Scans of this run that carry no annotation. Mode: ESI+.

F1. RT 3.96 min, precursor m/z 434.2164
362.2611/78
372.2394/58
398.2384/1000
399.2421/263
400.2369/286
434.2161/102

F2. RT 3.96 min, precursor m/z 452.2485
148.0732/75
334.2644/216
335.2682/51
370.2424/1000
371.2461/294
372.2408/332
384.2227/58
452.2484/41

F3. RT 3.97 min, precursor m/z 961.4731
370.2428/242
371.2465/110
372.2406/315
373.2438/106
452.2486/656
453.2522/370
454.2469/1000
455.2503/374
456.2524/80
488.2270/63
489.2289/57
490.2240/320
491.2269/161
492.2225/180
493.2251/57

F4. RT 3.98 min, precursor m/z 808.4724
116.0432/173
171.1289/80
199.1265/88
201.1054/49
314.1954/55
318.1785/152
319.1830/43
389.1461/103
467.2685/427
468.2736/127
469.2705/43
495.2643/1000
496.2664/316
497.2660/96
536.3307/43
580.3195/847
581.3220/332
582.3251/114
610.3309/203
611.3344/87
693.4055/164
694.4095/118
695.3857/101
696.3906/69
808.4704/963

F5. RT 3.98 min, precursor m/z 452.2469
88.0455/66
116.0417/131
148.0728/272
334.2638/242
335.2674/46
370.2422/1000
371.2466/268
372.2396/373
373.2427/46
384.2208/273
385.2268/41
386.2206/47

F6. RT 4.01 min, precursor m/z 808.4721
116.0434/165
171.1279/75
199.1258/96
201.1042/54
314.1955/42
318.1785/142
389.1467/91
467.2688/431
468.2733/140
495.2643/1000
496.2682/309
497.2647/82
536.3284/65
580.3196/765
581.3236/297
582.3239/110
610.3311/195
611.3356/99
693.4074/161
694.4064/87
695.3898/124
696.3882/62
780.4781/43
808.4713/951

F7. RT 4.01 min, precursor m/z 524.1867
368.2270/510
369.2301/109
370.2242/157
404.2053/1000
405.2085/224
406.2028/615
407.2057/144
408.2009/87
450.2332/150
452.2318/54
486.2108/224
487.2145/49
488.2086/137

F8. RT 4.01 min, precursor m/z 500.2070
102.0623/62
144.0780/49
162.0905/178
368.2274/338
369.2299/71
370.2251/84
396.2237/123
404.2052/1000
405.2083/232
406.2028/571
407.2065/93
408.2002/47
432.2016/426
433.2043/91
434.1984/234
440.1826/267
441.1856/67
442.1802/260
468.1798/95
470.1761/106
500.2049/42

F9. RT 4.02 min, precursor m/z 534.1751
162.0889/46
334.2641/565
335.2678/124
370.2428/1000
371.2475/261
372.2401/306
373.2406/46
402.1875/49
414.1942/681
415.2012/111
416.1924/724
416.2668/96
417.1926/93
430.1864/46
438.1660/136
440.1698/116
452.2487/163
453.2516/65
454.2442/76
476.1450/55
496.1983/128
497.2044/57
498.1992/123
499.1994/54

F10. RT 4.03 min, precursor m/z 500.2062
102.0622/70
144.0776/48
162.0903/172
368.2267/376
369.2304/86
370.2244/90
396.2232/140
404.2050/1000
405.2083/239
406.2026/548
407.2058/86
408.2008/42
432.2010/411
433.2046/93
434.1991/222
440.1829/227
441.1868/59
442.1800/220
468.1783/93
470.1760/84

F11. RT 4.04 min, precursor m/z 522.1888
368.2267/505
369.2298/118
370.2247/130
404.2049/1000
405.2082/239
406.2025/553
407.2060/90
408.2008/40
440.1824/40
450.2330/139
486.2108/216
487.2140/53
488.2080/123

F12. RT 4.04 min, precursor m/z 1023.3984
404.2053/218
405.2081/45
406.2030/127
450.2336/126
486.2113/1000
487.2148/249
488.2089/564
489.2120/128
490.2068/75
522.1890/458
523.1921/113
524.1863/391
525.1896/92
526.1841/101

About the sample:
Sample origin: Lyngbya sp.
Mass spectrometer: impact HD
Setting: Panama
Material: cyanobacterial biomass
Extract: dichloromethane-methanol (2:1)
Dataset: Moorena bouillonii extracts
